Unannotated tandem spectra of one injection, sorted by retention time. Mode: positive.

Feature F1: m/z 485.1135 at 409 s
147.0657/4
185.0088/4
194.0867/3
225.0450/3
225.0623/4
226.0627/5
259.0370/3
299.0829/8
300.0822/4
310.3081/6
326.9566/3
331.1004/3
344.1782/3
351.2333/3
357.0644/3
374.1155/3
394.2926/3
410.9316/5
414.0199/3
469.3634/3
472.1552/3
483.2167/5
483.3187/2
485.1137/100

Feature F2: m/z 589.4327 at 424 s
148.1133/5
190.9209/7
217.1079/9
265.0176/6
281.2955/11
291.0079/6
291.0815/9
309.3355/6
325.0724/7
331.3038/9
353.1510/7
369.0973/6
383.0024/5
411.3556/9
415.2928/6
449.1425/8
449.2724/6
454.2643/7
491.7808/6
540.2975/7
558.0153/9
583.3721/9
586.0432/6
586.5369/6
587.3059/6
587.4122/7
587.4445/8
589.4298/100

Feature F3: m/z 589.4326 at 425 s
89.0579/6
113.0692/6
135.1058/9
139.0496/5
208.1656/6
254.0332/6
282.2707/7
284.9484/7
310.3083/5
313.1043/7
380.0909/6
385.2153/5
405.3463/5
411.3563/5
412.3661/4
441.4940/8
470.8133/10
481.6890/7
495.3490/6
534.5173/8
541.4056/5
547.1483/5
551.2560/5
554.0522/4
555.8115/6
571.3716/6
587.3621/6
587.4639/5
589.4315/100

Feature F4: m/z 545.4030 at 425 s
156.0822/9
184.0737/6
207.0810/10
213.0563/7
231.0219/6
328.9432/7
349.0192/8
353.8686/12
371.9041/5
455.9942/5
535.2328/8
543.2915/7
543.4490/8
545.4025/100

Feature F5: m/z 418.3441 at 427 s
164.9199/8
183.1391/7
285.1403/9
295.0589/5
305.1333/6
307.0980/5
357.0099/7
363.1956/8
368.1031/7
398.4166/7
418.3488/100

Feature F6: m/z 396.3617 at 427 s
113.0413/9
113.0710/46
130.0984/44
183.0632/7
185.1350/6
203.1392/11
217.1042/5
261.9138/7
310.2994/6
331.2255/7
337.2101/6
338.9495/7
370.1994/12
371.2130/7
373.2409/7
394.3313/9
396.3614/100

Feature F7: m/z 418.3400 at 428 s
113.0699/5
134.9949/6
136.9330/5
233.0179/4
285.8632/5
313.0740/4
346.1368/3
363.2104/4
369.2428/5
379.4160/3
418.3392/100

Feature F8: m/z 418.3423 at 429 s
142.9925/7
177.0136/8
217.0460/5
223.9084/6
306.9734/6
318.9994/6
400.0625/6
415.4018/9
418.3423/100

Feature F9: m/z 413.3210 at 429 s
137.1245/10
174.9835/7
221.1112/4
243.1133/8
248.8836/7
280.9018/9
283.0772/4
293.1092/5
316.2430/5
393.2941/4
396.4214/14
397.3078/5
397.4264/6
398.4067/6
413.3239/100

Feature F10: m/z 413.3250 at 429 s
107.0459/3
108.9526/3
117.0750/4
152.0653/3
206.8775/3
233.0822/5
261.2047/3
277.1525/4
319.0320/3
321.1742/4
321.9726/5
343.2794/4
366.4118/3
394.6842/3
396.4155/10
410.3387/3
411.2181/3
413.3260/100

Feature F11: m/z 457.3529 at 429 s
86.0970/8
121.0505/5
252.1698/5
312.2030/5
323.0531/6
331.2153/4
339.2626/4
396.9728/5
433.2532/4
438.4345/11
439.1560/5
439.4425/5
450.8881/5
457.3537/100

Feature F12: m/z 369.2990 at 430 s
137.0605/6
194.9978/5
240.1117/7
266.8975/6
310.3067/14
367.2062/9
367.2873/6
369.2940/100

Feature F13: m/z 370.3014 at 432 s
93.0693/45
113.0739/41
133.0450/41
133.0642/40
177.1670/52
203.9586/28
231.0648/60
237.1134/28
241.9258/28
271.1595/41
302.9494/36
311.2445/33
321.3499/41
348.7388/59
348.8755/33
359.7855/76
368.3260/71
370.3021/100

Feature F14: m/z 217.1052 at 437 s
128.9962/6
144.0709/5
217.1025/100

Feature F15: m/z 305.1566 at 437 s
91.0569/8
114.0661/9
214.1168/12
299.6785/5
305.1553/100

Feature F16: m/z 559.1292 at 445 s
83.0347/3
123.0677/3
209.0141/4
218.9944/3
225.0418/5
226.0464/3
281.3024/6
282.2968/3
299.0679/9
301.0317/3
301.0612/5
304.3785/3
307.9932/3
313.2527/6
316.1437/5
371.1024/2
372.1096/3
373.0893/5
374.0932/3
387.9686/3
415.1216/3
420.2204/5
438.8180/7
444.8896/3
465.3651/3
469.3715/3
483.2782/3
520.9411/3
521.6357/4
526.7032/5
532.2635/3
556.3416/2
557.1800/3
557.2115/4
557.4092/3
559.1354/100

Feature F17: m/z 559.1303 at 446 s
172.0409/3
179.0782/2
207.0275/2
217.0118/3
222.1048/2
223.0672/3
225.0616/3
230.9852/3
241.0840/3
245.0477/2
270.9738/3
281.2951/3
285.0262/2
286.0065/4
299.2390/2
301.0611/5
301.2027/3
305.0387/2
310.3099/2
313.2805/2
371.1022/4
372.1003/5
373.1000/3
374.0971/3
415.0123/2
429.1694/2
441.1001/2
468.7633/2
471.3098/3
492.9615/2
508.1792/2
521.0927/3
548.3486/2
554.3779/2
556.3514/2
559.1309/100

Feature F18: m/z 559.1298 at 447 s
124.0801/2
207.1036/2
223.0629/2
225.0653/3
226.0421/2
227.0425/2
229.0547/2
230.9984/2
245.0774/2
268.0239/2
281.2912/2
282.2344/3
283.0351/2
284.9931/2
298.0845/2
299.0715/4
301.0499/5
302.0626/2
311.1611/2
353.1108/2
355.0684/3
357.0643/4
368.3302/3
372.1079/4
373.1021/2
374.1081/3
375.1683/2
376.0605/3
377.0209/2
383.1341/2
383.2137/2
433.2349/2
514.9774/3
556.2623/3
557.3693/2
559.1313/100

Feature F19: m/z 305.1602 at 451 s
85.0775/9
167.0711/7
167.9963/6
176.0717/6
230.8604/7
303.1219/10
305.1589/100

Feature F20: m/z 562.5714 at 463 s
157.0853/11
188.9276/8
189.0555/6
226.9678/7
247.0792/6
253.0938/6
259.0822/7
281.3026/29
282.2780/29
310.2564/6
364.7804/5
372.9524/6
389.2635/10
411.3775/6
446.9861/7
486.8799/5
519.2902/8
523.2071/7
559.3278/6
560.5443/5
562.5651/100

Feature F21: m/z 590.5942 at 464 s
85.1015/5
207.1150/8
233.0958/8
281.2970/12
282.2852/13
309.3227/11
310.3326/12
325.8026/7
327.3429/6
383.3126/7
420.8771/6
421.0994/6
477.4227/5
509.3740/6
524.8720/5
546.9486/8
587.4566/6
588.1667/5
588.8948/6
590.6010/100

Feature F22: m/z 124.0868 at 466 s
102.9570/4
124.0867/100

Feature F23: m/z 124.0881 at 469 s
83.0599/10
92.9467/5
96.0599/5
101.9497/8
124.0883/100

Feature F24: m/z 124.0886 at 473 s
97.0759/3
124.0878/100

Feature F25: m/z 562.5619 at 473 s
146.9837/6
215.0872/6
247.1087/5
252.9659/4
270.9971/9
281.2942/40
282.2805/28
284.8448/8
311.2563/5
325.3396/5
335.1497/5
363.9919/7
393.2137/5
399.0677/8
400.1422/5
411.2656/5
425.0536/5
480.9963/7
495.0450/8
501.0306/10
503.2138/5
549.2209/7
553.6330/6
559.2938/9
559.5099/4
560.5219/5
560.5648/13
562.5663/100

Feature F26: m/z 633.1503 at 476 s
108.0878/6
164.0362/6
167.0618/9
185.0745/4
193.0792/5
207.0305/7
211.0075/5
217.1033/6
227.0321/5
249.1005/4
267.0162/4
268.9959/5
270.9941/5
282.2711/6
287.0021/5
300.0567/7
308.2953/10
309.3270/10
311.1831/5
311.2934/5
315.1256/4
337.2098/5
356.0710/5
357.0630/4
374.1021/11
417.9740/4
428.1878/5
518.9882/6
627.9143/5
629.5389/4
629.9193/6
630.4261/7
631.3785/8
631.4187/7
631.5744/28
633.1477/100

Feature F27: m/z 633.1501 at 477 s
131.0765/2
135.0039/2
223.0620/2
224.0653/2
225.0429/4
225.0721/2
226.0423/2
268.0022/2
268.9958/2
269.9868/2
272.1329/3
285.0146/2
286.9871/2
289.1193/2
297.0785/2
300.0579/3
300.0819/2
301.0592/4
314.7541/3
319.0671/2
355.0703/2
357.0747/3
372.0985/4
373.1043/6
430.1138/2
446.1172/6
447.1118/4
447.5304/2
449.1295/2
458.1440/2
467.2139/2
517.2734/2
579.7364/2
613.8630/2
631.5790/10
633.1508/100

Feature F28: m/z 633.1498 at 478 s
89.0573/2
117.0907/3
127.9706/3
209.0274/3
223.0664/4
225.0434/11
225.0669/3
226.0390/4
266.9980/3
270.9768/3
285.0083/2
286.0296/2
287.0183/4
298.1013/3
299.0670/8
300.0877/2
301.0611/5
355.0638/3
356.0721/3
357.0730/5
359.0231/3
371.1016/7
372.1021/7
373.0981/13
374.1007/5
375.1083/2
431.0807/3
447.1202/3
448.1166/4
450.1191/2
456.3824/2
605.1732/3
627.0903/2
629.5652/2
631.5736/12
633.1504/100

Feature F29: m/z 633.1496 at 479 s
76.9299/2
93.0576/2
124.9425/3
173.1173/2
223.0640/3
225.0413/2
285.0154/5
286.2720/3
295.2747/2
297.0821/3
298.0789/4
299.0811/4
300.0768/3
301.0589/3
308.0556/2
309.3220/3
310.3119/3
326.3508/2
340.1410/2
357.0649/3
361.0318/2
363.0249/2
371.0599/2
371.1048/4
372.1063/5
373.0986/12
374.0971/11
375.0849/3
415.3116/2
415.7914/2
432.0612/2
441.3863/3
511.2691/3
631.3819/2
631.5745/13
633.1511/100

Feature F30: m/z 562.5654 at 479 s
79.0470/9
123.0446/6
139.0374/7
281.2973/44
282.2778/31
283.3132/7
324.3393/6
327.2584/6
330.9797/8
355.1477/6
357.2483/7
413.3896/6
423.1888/7
424.2273/5
442.8188/7
526.6730/6
539.4218/9
553.8899/12
559.2048/8
560.1019/7
560.3513/7
560.4504/6
560.5636/9
562.5676/100

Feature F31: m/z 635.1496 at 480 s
75.0550/10
99.0523/6
123.0456/6
184.8894/5
218.0386/7
227.9997/7
235.1015/6
267.0012/5
282.2858/10
300.2458/8
302.0617/8
310.2930/7
311.3075/6
313.0715/11
323.0475/5
334.2340/8
343.8731/6
347.1856/5
351.3241/8
357.0621/5
371.0882/5
467.2258/6
493.3552/11
499.2081/5
539.3961/5
551.1881/7
577.3152/8
631.4542/7
631.5759/20
632.5779/22
632.6358/8
633.1516/100
633.2492/11
633.5310/8
633.5682/6
635.1454/43

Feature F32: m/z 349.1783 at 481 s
98.9602/9
98.9900/7
117.9590/7
180.8741/5
209.0869/7
231.0283/5
239.1514/10
267.1639/8
282.2772/8
287.0585/7
303.9664/5
310.3224/6
315.1962/5
347.1272/5
347.1727/5
349.1817/100

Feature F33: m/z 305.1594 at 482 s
250.8805/5
256.8692/7
262.8361/6
276.8716/5
305.1561/100

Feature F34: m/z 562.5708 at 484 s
141.0941/3
169.0214/3
173.0458/4
179.9135/3
190.9044/4
213.0681/4
255.1310/4
279.2791/3
281.2955/30
282.2778/21
283.2920/11
289.1458/3
292.2265/4
311.2897/3
312.2938/3
321.3320/5
333.0442/3
346.7658/3
415.0775/4
419.2320/3
437.2243/4
449.3508/3
491.2410/4
560.5493/19
562.5667/100

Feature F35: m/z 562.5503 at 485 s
177.0289/14
215.0349/20
254.1422/16
271.1705/10
279.2679/18
281.3000/100
281.7229/10
282.2794/65
283.2846/29
304.1651/15
313.2757/14
391.2942/12
403.7793/10
411.3552/12
505.3390/13
532.3538/13
554.1545/14
560.5562/35

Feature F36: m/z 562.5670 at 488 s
180.9170/7
181.1241/6
184.8809/5
258.8208/4
281.2968/67
282.2815/74
283.2625/5
284.2833/7
333.0614/6
393.2396/5
411.3665/4
453.0323/4
473.7341/6
514.9578/4
544.4467/5
560.5461/9
562.5684/100

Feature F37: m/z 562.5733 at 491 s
279.2737/8
281.2955/48
282.2794/42
283.2811/10
290.1714/5
299.3031/5
310.3112/5
349.1711/4
356.1962/6
380.9030/6
419.2165/4
465.0590/5
477.1282/5
490.9430/5
504.4803/5
559.4141/4
559.4607/4
559.5175/10
560.5195/8
562.5714/100

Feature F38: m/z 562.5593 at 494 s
123.0444/4
151.0076/3
153.0995/6
172.1095/7
190.9003/4
203.0533/9
281.2975/45
282.2831/32
282.7763/4
283.2801/6
296.1149/5
310.3064/9
325.3389/6
337.0923/4
349.2817/3
355.1506/4
391.8863/6
423.2101/3
448.2343/6
467.3651/5
475.0380/4
492.1740/5
498.2856/5
524.9650/3
542.7397/4
559.5243/5
560.5496/7
562.5631/100

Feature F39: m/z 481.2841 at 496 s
203.0526/5
217.1160/6
236.0539/7
242.0029/8
273.7983/7
298.1830/8
304.9329/8
309.1989/6
322.7862/5
355.1590/7
391.1357/6
481.2867/100

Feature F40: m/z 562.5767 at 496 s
101.0719/12
153.0499/7
178.0242/9
188.0281/7
204.9821/7
247.0095/7
278.2503/15
281.2435/7
281.2935/100
282.2779/39
283.2761/28
285.2886/7
312.3080/7
318.1884/8
335.1458/10
362.1713/7
362.2788/11
386.7343/7
388.3146/13
396.9563/17
411.1382/12
420.9110/9
447.7156/7
477.2587/9
518.9361/9
526.5072/7
559.4240/10
559.5091/7
559.8281/8
560.5028/12

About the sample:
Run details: blank or medium control
